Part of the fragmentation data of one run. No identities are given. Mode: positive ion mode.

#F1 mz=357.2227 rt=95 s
big peaks (over 50%) | 244.130
mid-size peaks (10 to 50%) | 70.063 / 86.099 / 130.054 / 147.075 / 245.135
small peaks (up to 10%) | 116.071 / 152.056 / 227.104 / 303.084

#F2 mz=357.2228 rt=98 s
big peaks (over 50%) | 244.129
mid-size peaks (10 to 50%) | 116.070 / 147.076 / 227.092 / 245.135
small peaks (up to 10%) | 70.062 / 102.053 / 148.065 / 183.148 / 188.074

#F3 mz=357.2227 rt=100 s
big peaks (over 50%) | 244.131
mid-size peaks (10 to 50%) | 86.093 / 130.051 / 147.076 / 227.100 / 245.134
small peaks (up to 10%) | 121.032 / 148.066 / 183.148 / 226.121

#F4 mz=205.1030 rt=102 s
big peaks (over 50%) | 143.071 / 146.061
mid-size peaks (10 to 50%) | 115.056 / 117.058 / 118.066 / 130.063 / 142.062 / 144.081 / 145.080 / 170.055

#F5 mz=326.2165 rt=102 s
big peaks (over 50%) | 213.124
mid-size peaks (10 to 50%) | 70.066 / 86.096 / 116.070 / 170.096 / 183.151 / 214.131 / 267.820
small peaks (up to 10%) | 195.103 / 261.073

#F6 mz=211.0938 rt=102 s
big peaks (over 50%) | 168.066
mid-size peaks (10 to 50%) | 112.021 / 166.064 / 169.072 / 182.084 / 183.093 / 184.095 / 196.062 / 197.062
small peaks (up to 10%) | 86.099

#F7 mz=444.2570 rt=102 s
big peaks (over 50%) | 215.139 / 230.113
mid-size peaks (10 to 50%) | 140.071 / 157.095 / 184.107 / 185.094 / 185.163 / 213.092 / 225.121 / 244.131

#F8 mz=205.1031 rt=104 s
big peaks (over 50%) | 118.065 / 143.071 / 146.059
mid-size peaks (10 to 50%) | 91.055 / 115.053 / 117.059 / 132.081 / 144.079 / 147.060 / 170.060

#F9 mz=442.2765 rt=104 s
big peaks (over 50%) | 230.114
mid-size peaks (10 to 50%) | 86.094 / 185.162 / 213.087 / 214.091 / 215.139 / 244.130
small peaks (up to 10%) | 136.050 / 151.074 / 213.152

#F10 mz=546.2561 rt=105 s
big peaks (over 50%) | 235.089 / 332.144
mid-size peaks (10 to 50%) | 157.095 / 185.090 / 187.106 / 203.103 / 215.137 / 230.109 / 259.109 / 333.151

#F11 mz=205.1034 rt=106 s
big peaks (over 50%) | 118.064 / 146.060
mid-size peaks (10 to 50%) | 115.054 / 117.058 / 130.064 / 132.078 / 142.066 / 143.073 / 144.080 / 170.058

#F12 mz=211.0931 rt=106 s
big peaks (over 50%) | 168.069
mid-size peaks (10 to 50%) | 169.068 / 183.091 / 196.063
small peaks (up to 10%) | 93.047 / 110.073 / 166.064 / 181.083 / 182.085 / 197.063

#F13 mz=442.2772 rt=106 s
big peaks (over 50%) | 230.112
mid-size peaks (10 to 50%) | 185.165 / 213.087 / 231.115 / 244.130
small peaks (up to 10%) | 70.064 / 86.093 / 133.055 / 147.074 / 245.122

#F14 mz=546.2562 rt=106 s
big peaks (over 50%) | 332.146
mid-size peaks (10 to 50%) | 148.064 / 157.098 / 169.095 / 185.092 / 187.107 / 215.130 / 230.114 / 235.094
small peaks (up to 10%) | 236.102

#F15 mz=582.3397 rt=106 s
big peaks (over 50%) | 129.102 / 215.140
mid-size peaks (10 to 50%) | 216.142 / 226.152 / 240.128 / 333.151 / 343.231 / 344.220 / 465.239 / 582.332

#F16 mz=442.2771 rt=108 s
big peaks (over 50%) | 230.113
mid-size peaks (10 to 50%) | 70.064 / 213.089
small peaks (up to 10%) | 86.094 / 133.061 / 183.147 / 185.165 / 211.142 / 231.120 / 244.129

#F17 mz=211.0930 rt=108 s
big peaks (over 50%) | 168.067
mid-size peaks (10 to 50%) | 169.072 / 183.093 / 196.062
small peaks (up to 10%) | 110.071 / 167.062 / 182.086 / 184.096 / 193.077 / 197.068

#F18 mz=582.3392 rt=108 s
big peaks (over 50%) | 129.101 / 215.138
mid-size peaks (10 to 50%) | 84.081 / 216.145 / 240.132 / 343.236 / 351.170
small peaks (up to 10%) | 167.086 / 325.215 / 465.249

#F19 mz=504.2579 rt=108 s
big peaks (over 50%) | 244.128
mid-size peaks (10 to 50%) | 147.076 / 187.107 / 234.131
small peaks (up to 10%) | 227.104 / 229.165 / 233.125 / 245.134 / 261.129 / 262.122

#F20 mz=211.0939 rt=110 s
big peaks (over 50%) | 168.069
mid-size peaks (10 to 50%) | 169.070 / 183.091 / 196.063
small peaks (up to 10%) | 110.074 / 167.060 / 181.077 / 182.084 / 184.092 / 197.066

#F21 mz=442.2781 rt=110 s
big peaks (over 50%) | 230.114
mid-size peaks (10 to 50%) | 147.075 / 185.163 / 213.088 / 244.130
small peaks (up to 10%) | 70.064 / 86.095 / 231.115 / 232.118 / 233.069

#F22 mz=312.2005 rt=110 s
big peaks (over 50%) | 213.124
mid-size peaks (10 to 50%) | 70.067 / 109.065 / 110.070 / 116.069 / 118.077 / 153.134 / 169.129 / 176.058 / 214.130

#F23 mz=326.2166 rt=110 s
big peaks (over 50%) | 213.123
mid-size peaks (10 to 50%) | 70.064 / 116.067 / 214.128 / 216.089
small peaks (up to 10%) | 86.093 / 87.101 / 98.055 / 170.063 / 180.047

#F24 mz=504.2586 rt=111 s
big peaks (over 50%) | 244.128
mid-size peaks (10 to 50%) | 147.073 / 227.108 / 241.110 / 261.122 / 278.119 / 374.307
small peaks (up to 10%) | 155.096 / 259.097 / 306.116

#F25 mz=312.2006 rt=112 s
big peaks (over 50%) | 213.124
mid-size peaks (10 to 50%) | 70.063 / 110.074 / 169.138 / 214.125
small peaks (up to 10%) | 72.083 / 120.080 / 126.062 / 138.094 / 197.124

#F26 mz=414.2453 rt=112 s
big peaks (over 50%) | 244.129
mid-size peaks (10 to 50%) | 147.077 / 213.121 / 214.126 / 227.107
small peaks (up to 10%) | 124.038 / 130.043 / 143.118 / 166.121 / 245.132

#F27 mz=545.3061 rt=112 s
big peaks (over 50%) | 215.139 / 230.111
mid-size peaks (10 to 50%) | 119.078 / 196.083 / 213.089 / 216.138 / 252.100 / 285.155 / 298.176 / 316.186

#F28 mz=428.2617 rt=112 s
big peaks (over 50%) | 244.131
mid-size peaks (10 to 50%) | 70.064 / 145.125 / 147.076 / 157.133 / 217.116 / 227.104 / 245.130 / 314.178
small peaks (up to 10%) | 229.152

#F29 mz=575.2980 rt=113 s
big peaks (over 50%) | 217.135 / 226.120 / 245.131 / 331.157 / 428.211
mid-size peaks (10 to 50%) | 120.077 / 187.101 / 216.099 / 332.168 / 429.207

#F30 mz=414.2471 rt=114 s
big peaks (over 50%) | 147.075 / 244.130
mid-size peaks (10 to 50%) | 86.097 / 130.048 / 143.117 / 213.126 / 227.106
small peaks (up to 10%) | 70.064 / 197.138 / 245.136

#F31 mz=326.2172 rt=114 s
big peaks (over 50%) | 213.123
mid-size peaks (10 to 50%) | 70.063 / 183.148 / 214.119
small peaks (up to 10%) | 84.047 / 116.071 / 159.091 / 166.055 / 174.101 / 244.166

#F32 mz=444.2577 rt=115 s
big peaks (over 50%) | 230.114 / 244.130
mid-size peaks (10 to 50%) | 70.065 / 147.079 / 169.132 / 173.130 / 185.164 / 197.130 / 227.100 / 231.098

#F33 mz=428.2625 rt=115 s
big peaks (over 50%) | 217.116 / 244.129 / 314.173
mid-size peaks (10 to 50%) | 70.063 / 86.098 / 147.073 / 183.146 / 226.116 / 229.152 / 315.173

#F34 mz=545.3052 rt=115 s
big peaks (over 50%) | 215.136 / 230.113
mid-size peaks (10 to 50%) | 195.076 / 199.103 / 235.090 / 244.125 / 283.111 / 316.182 / 332.150 / 344.177

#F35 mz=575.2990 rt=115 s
big peaks (over 50%) | 217.131 / 428.212
mid-size peaks (10 to 50%) | 70.065 / 120.083 / 226.117 / 234.111 / 245.129 / 313.150 / 331.161 / 429.213

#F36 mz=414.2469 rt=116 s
big peaks (over 50%) | 147.076 / 244.130
mid-size peaks (10 to 50%) | 213.123 / 227.105
small peaks (up to 10%) | 70.065 / 130.050 / 143.118 / 148.075 / 214.127 / 245.132

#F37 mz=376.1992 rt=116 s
big peaks (over 50%) | 136.072 / 233.131 / 312.189
mid-size peaks (10 to 50%) | 86.095 / 110.066 / 155.081 / 221.130 / 229.154 / 234.127 / 239.141

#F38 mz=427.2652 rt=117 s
big peaks (over 50%) | 183.148 / 217.117 / 314.171
mid-size peaks (10 to 50%) | 147.075 / 184.153 / 211.143 / 215.137 / 218.122 / 244.123 / 315.175

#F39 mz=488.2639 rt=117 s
big peaks (over 50%) | 217.134 / 229.154 / 244.130 / 341.180
mid-size peaks (10 to 50%) | 120.082 / 147.077 / 181.102 / 182.049 / 245.131 / 258.105

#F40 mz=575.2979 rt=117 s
big peaks (over 50%) | 217.133 / 245.127 / 428.212
mid-size peaks (10 to 50%) | 120.080 / 216.101 / 226.114 / 244.131 / 314.133 / 331.161 / 341.186

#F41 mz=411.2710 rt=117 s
big peaks (over 50%) | 213.123
mid-size peaks (10 to 50%) | 171.149 / 214.125 / 244.126
small peaks (up to 10%) | 99.093 / 116.069 / 147.072 / 151.035 / 197.127 / 199.140

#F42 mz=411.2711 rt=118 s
big peaks (over 50%) | 213.124
mid-size peaks (10 to 50%) | 116.070 / 171.150
small peaks (up to 10%) | 70.063 / 84.082 / 147.075 / 169.134 / 214.125 / 215.126 / 244.131

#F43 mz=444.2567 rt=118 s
big peaks (over 50%) | 244.131
mid-size peaks (10 to 50%) | 86.098 / 147.072 / 173.129 / 231.101 / 245.127
small peaks (up to 10%) | 70.065 / 174.127 / 199.112 / 227.107

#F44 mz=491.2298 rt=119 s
big peaks (over 50%) | 182.044 / 229.154
mid-size peaks (10 to 50%) | 120.079 / 171.075 / 215.137 / 217.132 / 230.154 / 244.132 / 263.071 / 341.184

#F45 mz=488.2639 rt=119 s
big peaks (over 50%) | 217.134 / 229.154 / 244.129 / 341.182
mid-size peaks (10 to 50%) | 70.063 / 102.053 / 120.082 / 182.042 / 245.128 / 246.125

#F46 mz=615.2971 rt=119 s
big peaks (over 50%) | 247.112
mid-size peaks (10 to 50%) | 209.095 / 240.136 / 248.115 / 351.167 / 369.177
small peaks (up to 10%) | 129.106 / 150.060 / 241.136 / 358.141

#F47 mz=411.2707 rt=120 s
big peaks (over 50%) | 213.123
mid-size peaks (10 to 50%) | 116.071 / 171.147
small peaks (up to 10%) | 70.065 / 199.144 / 214.122

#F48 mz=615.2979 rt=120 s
big peaks (over 50%) | 247.110
mid-size peaks (10 to 50%) | 150.059 / 222.123 / 240.133 / 248.114 / 351.167 / 369.176
small peaks (up to 10%) | 70.062 / 129.102 / 286.138

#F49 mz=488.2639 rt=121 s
big peaks (over 50%) | 217.133 / 244.127 / 341.184
mid-size peaks (10 to 50%) | 120.080 / 147.075 / 211.135 / 229.154 / 245.129 / 302.141 / 342.179

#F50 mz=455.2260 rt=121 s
big peaks (over 50%) | 215.139
mid-size peaks (10 to 50%) | 209.123 / 216.143 / 241.085
small peaks (up to 10%) | 84.045 / 102.057 / 129.098 / 195.073 / 217.118 / 344.148

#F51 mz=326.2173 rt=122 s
big peaks (over 50%) | 213.124
mid-size peaks (10 to 50%) | 70.065 / 86.093 / 116.071 / 183.146 / 214.124 / 229.153
small peaks (up to 10%) | 144.060 / 211.138 / 215.138

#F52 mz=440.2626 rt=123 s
big peaks (over 50%) | 212.101 / 327.169
mid-size peaks (10 to 50%) | 167.081 / 171.070 / 183.147 / 195.081 / 196.059 / 211.142 / 229.156 / 264.132

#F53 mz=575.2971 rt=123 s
big peaks (over 50%) | 217.130 / 245.129 / 428.212
mid-size peaks (10 to 50%) | 198.131 / 218.134 / 226.114 / 244.130 / 323.169 / 331.164 / 429.215

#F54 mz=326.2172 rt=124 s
big peaks (over 50%) | 213.124
mid-size peaks (10 to 50%) | 70.067 / 86.095 / 116.071 / 183.150 / 211.148 / 214.128 / 229.151 / 276.168
small peaks (up to 10%) | 208.105

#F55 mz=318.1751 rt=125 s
big peaks (over 50%) | 300.169
mid-size peaks (10 to 50%) | 70.065 / 84.080 / 120.081 / 153.098 / 173.128 / 181.100 / 227.119 / 244.159 / 255.112

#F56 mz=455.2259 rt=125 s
big peaks (over 50%) | 215.138
mid-size peaks (10 to 50%) | 70.064 / 167.084 / 213.089 / 216.143
small peaks (up to 10%) | 169.134 / 183.151 / 209.087 / 243.124 / 245.117

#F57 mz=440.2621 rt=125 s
big peaks (over 50%) | 212.103 / 229.154
mid-size peaks (10 to 50%) | 125.070 / 183.149 / 184.106 / 196.055 / 211.145 / 213.088 / 227.100 / 309.145

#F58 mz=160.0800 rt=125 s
big peaks (over 50%) | 117.058 / 118.064
mid-size peaks (10 to 50%) | 77.053 / 90.040 / 91.059 / 101.038 / 105.046 / 106.071 / 130.071 / 158.067

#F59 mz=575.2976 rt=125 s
big peaks (over 50%) | 331.162 / 428.211
mid-size peaks (10 to 50%) | 120.082 / 217.131 / 218.135 / 226.120 / 229.153 / 244.133 / 245.129 / 342.178

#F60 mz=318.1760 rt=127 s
big peaks (over 50%) | 227.117 / 300.172
mid-size peaks (10 to 50%) | 120.084 / 125.072 / 153.103 / 181.099 / 244.164 / 245.126 / 255.118 / 301.171

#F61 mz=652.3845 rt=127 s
big peaks (over 50%) | 314.172
mid-size peaks (10 to 50%) | 208.107 / 209.094 / 217.120 / 315.174 / 322.177 / 339.204 / 634.354
small peaks (up to 10%) | 276.169 / 321.194

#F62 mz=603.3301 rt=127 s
big peaks (over 50%) | 244.131
mid-size peaks (10 to 50%) | 147.077 / 169.134 / 197.130 / 261.125 / 407.193
small peaks (up to 10%) | 233.124 / 245.132 / 360.189 / 504.245

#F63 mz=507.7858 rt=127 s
big peaks (over 50%) | 217.118 / 266.121 / 314.173
mid-size peaks (10 to 50%) | 208.109 / 238.129 / 246.124 / 345.163 / 346.155 / 363.179 / 474.206

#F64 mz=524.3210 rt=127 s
big peaks (over 50%) | 217.119 / 314.172
mid-size peaks (10 to 50%) | 183.150 / 211.143 / 244.130 / 315.174
small peaks (up to 10%) | 70.063 / 106.045 / 195.111 / 218.113

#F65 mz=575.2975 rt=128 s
big peaks (over 50%) | 217.130 / 230.112 / 331.163 / 428.221
mid-size peaks (10 to 50%) | 120.080 / 215.136 / 226.122 / 231.112 / 234.104 / 245.131

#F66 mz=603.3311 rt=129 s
big peaks (over 50%) | 244.130
mid-size peaks (10 to 50%) | 147.076 / 169.134 / 197.127 / 245.132 / 261.123
small peaks (up to 10%) | 136.077 / 233.129 / 407.192 / 504.242

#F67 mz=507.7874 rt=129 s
big peaks (over 50%) | 217.119 / 314.171
mid-size peaks (10 to 50%) | 70.064 / 155.093 / 191.078 / 266.129 / 345.174 / 346.158 / 363.178 / 474.210

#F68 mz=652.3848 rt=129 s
big peaks (over 50%) | 314.172
mid-size peaks (10 to 50%) | 181.095 / 208.106 / 211.144 / 217.119 / 315.176 / 339.205 / 634.357
small peaks (up to 10%) | 276.168 / 322.178

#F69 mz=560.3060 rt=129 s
big peaks (over 50%) | 217.118 / 231.098
mid-size peaks (10 to 50%) | 203.102
small peaks (up to 10%) | 140.070 / 168.068 / 185.095 / 218.122 / 232.104 / 245.112 / 330.205

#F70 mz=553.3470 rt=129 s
big peaks (over 50%) | 244.130
mid-size peaks (10 to 50%) | 147.077 / 183.149 / 211.146 / 212.102 / 227.104 / 229.156 / 245.126 / 327.163
small peaks (up to 10%) | 130.051

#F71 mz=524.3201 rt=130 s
big peaks (over 50%) | 217.119 / 244.130 / 314.174
mid-size peaks (10 to 50%) | 183.150 / 211.142 / 315.178
small peaks (up to 10%) | 203.101 / 280.165 / 341.214 / 390.222

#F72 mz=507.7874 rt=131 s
big peaks (over 50%) | 217.118 / 314.170
mid-size peaks (10 to 50%) | 191.082 / 209.091 / 266.126 / 328.188 / 345.167 / 346.151 / 363.177 / 474.209

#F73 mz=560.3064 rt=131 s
big peaks (over 50%) | 217.118 / 231.098
mid-size peaks (10 to 50%) | 203.102 / 218.118 / 232.098 / 245.110
small peaks (up to 10%) | 168.066 / 169.099 / 185.088 / 330.196

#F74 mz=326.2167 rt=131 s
big peaks (over 50%) | 183.149 / 215.141 / 229.154
mid-size peaks (10 to 50%) | 70.062 / 72.078 / 98.056 / 116.069 / 137.071 / 180.111 / 213.121

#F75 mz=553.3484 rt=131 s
big peaks (over 50%) | 244.129
mid-size peaks (10 to 50%) | 183.150 / 211.144
small peaks (up to 10%) | 147.075 / 212.103 / 227.105 / 229.155 / 245.129 / 310.203 / 343.203

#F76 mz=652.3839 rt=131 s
big peaks (over 50%) | 314.171
mid-size peaks (10 to 50%) | 208.107 / 217.118 / 315.172 / 339.201 / 634.346
small peaks (up to 10%) | 211.140 / 276.169 / 322.180 / 340.206

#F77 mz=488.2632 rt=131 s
big peaks (over 50%) | 217.128 / 244.127 / 245.117 / 341.183
mid-size peaks (10 to 50%) | 86.093 / 120.084 / 147.077 / 218.131 / 243.134 / 279.131

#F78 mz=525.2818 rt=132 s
big peaks (over 50%) | 244.130
mid-size peaks (10 to 50%) | 147.073 / 245.130
small peaks (up to 10%) | 86.096 / 130.050 / 199.106 / 217.121 / 227.103 / 254.146 / 314.174

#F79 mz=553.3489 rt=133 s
big peaks (over 50%) | 244.130
mid-size peaks (10 to 50%) | 147.077 / 211.143
small peaks (up to 10%) | 183.149 / 197.129 / 227.104 / 245.131 / 310.210 / 311.215 / 343.194

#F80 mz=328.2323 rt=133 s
big peaks (over 50%) | 215.139 / 229.155
mid-size peaks (10 to 50%) | 70.065 / 84.041 / 183.147 / 213.127 / 216.144
small peaks (up to 10%) | 169.129 / 182.097 / 230.157

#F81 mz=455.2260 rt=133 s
big peaks (over 50%) | 181.097 / 183.113 / 209.094
mid-size peaks (10 to 50%) | 70.066 / 199.103 / 201.125 / 211.141 / 227.104 / 229.125 / 338.134

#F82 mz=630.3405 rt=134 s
big peaks (over 50%) | 244.130
mid-size peaks (10 to 50%) | 245.132 / 391.199
small peaks (up to 10%) | 129.101 / 147.075 / 227.105 / 240.133 / 369.187 / 387.200 / 484.258

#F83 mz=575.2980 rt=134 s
big peaks (over 50%) | 217.135 / 245.132 / 331.157 / 428.214
mid-size peaks (10 to 50%) | 218.129 / 226.123 / 234.110 / 244.125 / 323.181 / 429.214

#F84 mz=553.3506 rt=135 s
big peaks (over 50%) | 244.131
mid-size peaks (10 to 50%) | 147.077 / 183.150 / 211.145 / 245.132
small peaks (up to 10%) | 169.134 / 212.148 / 227.103 / 310.214 / 343.199

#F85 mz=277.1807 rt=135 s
big peaks (over 50%) | 183.149 / 211.143
mid-size peaks (10 to 50%) | 70.065 / 84.044 / 86.098 / 126.055 / 130.047 / 147.077 / 169.134 / 227.101

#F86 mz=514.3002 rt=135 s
big peaks (over 50%) | 155.081 / 284.126 / 415.217
mid-size peaks (10 to 50%) | 159.076 / 169.136 / 187.072 / 197.127 / 243.134 / 254.151 / 383.188

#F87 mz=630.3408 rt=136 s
big peaks (over 50%) | 244.129
mid-size peaks (10 to 50%) | 129.101 / 147.077 / 245.133 / 369.190
small peaks (up to 10%) | 227.103 / 240.140 / 370.190 / 391.192 / 484.261

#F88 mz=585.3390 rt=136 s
big peaks (over 50%) | 226.119 / 472.242
mid-size peaks (10 to 50%) | 183.148 / 211.144 / 229.119 / 258.104 / 355.162 / 357.177 / 468.235 / 473.241

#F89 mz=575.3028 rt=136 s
big peaks (over 50%) | 217.134 / 331.161 / 428.209
mid-size peaks (10 to 50%) | 115.084 / 120.082 / 198.125 / 226.116 / 244.133 / 245.129 / 575.311

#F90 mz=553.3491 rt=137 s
big peaks (over 50%) | 244.132
mid-size peaks (10 to 50%) | 147.076 / 183.149 / 211.145
small peaks (up to 10%) | 169.134 / 227.102 / 245.129 / 292.200 / 310.216 / 343.200

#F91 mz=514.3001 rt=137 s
big peaks (over 50%) | 155.082 / 284.125 / 415.219
mid-size peaks (10 to 50%) | 169.134 / 187.070 / 197.128 / 243.133 / 254.150 / 383.195 / 416.222

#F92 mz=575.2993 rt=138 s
big peaks (over 50%) | 217.135 / 245.128 / 331.162 / 428.216
mid-size peaks (10 to 50%) | 120.080 / 198.124 / 216.096 / 218.139 / 226.119 / 429.221

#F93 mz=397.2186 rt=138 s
big peaks (over 50%) | 229.155
mid-size peaks (10 to 50%) | 155.094 / 183.147 / 213.117 / 217.120 / 227.106 / 230.161 / 235.119 / 238.120 / 266.132

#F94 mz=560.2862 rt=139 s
big peaks (over 50%) | 245.114
mid-size peaks (10 to 50%) | 141.102 / 169.098
small peaks (up to 10%) | 217.131 / 246.117 / 263.136 / 316.168 / 392.180 / 393.176 / 489.238

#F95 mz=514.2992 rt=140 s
big peaks (over 50%) | 229.158 / 284.124 / 415.217
mid-size peaks (10 to 50%) | 70.063 / 155.080 / 159.087 / 256.134 / 302.130 / 369.211 / 397.200

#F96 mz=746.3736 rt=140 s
big peaks (over 50%) | 217.135 / 244.167 / 682.364
mid-size peaks (10 to 50%) | 147.113 / 167.081 / 226.146 / 245.166 / 259.075 / 292.126 / 488.300

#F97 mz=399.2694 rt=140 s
big peaks (over 50%) | 229.152
mid-size peaks (10 to 50%) | 129.101 / 139.086 / 143.115 / 146.064 / 171.113 / 183.143 / 211.144 / 220.110 / 230.159

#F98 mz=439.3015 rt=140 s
big peaks (over 50%) | 183.146 / 213.121 / 229.156 / 326.208
mid-size peaks (10 to 50%) | 200.140 / 211.144 / 212.152 / 231.158 / 244.164
small peaks (up to 10%) | 70.063

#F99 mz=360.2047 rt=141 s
big peaks (over 50%) | 229.154
mid-size peaks (10 to 50%) | 104.055 / 230.159
small peaks (up to 10%) | 70.065 / 116.071 / 120.082 / 181.100 / 183.148 / 201.106 / 263.140

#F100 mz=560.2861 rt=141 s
big peaks (over 50%) | 245.114
mid-size peaks (10 to 50%) | 141.102 / 169.096
small peaks (up to 10%) | 120.081 / 170.101 / 217.131 / 246.119 / 316.165 / 392.180 / 413.219

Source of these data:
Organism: Pseudomonas aeruginosa
MS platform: microTOF LC
Study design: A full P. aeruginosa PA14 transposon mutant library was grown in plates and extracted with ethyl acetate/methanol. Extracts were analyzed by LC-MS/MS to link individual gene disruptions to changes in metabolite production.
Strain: PA14
Genotype: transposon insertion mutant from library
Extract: ethyl acetate/methanol
Study: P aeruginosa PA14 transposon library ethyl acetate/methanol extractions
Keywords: proteomics
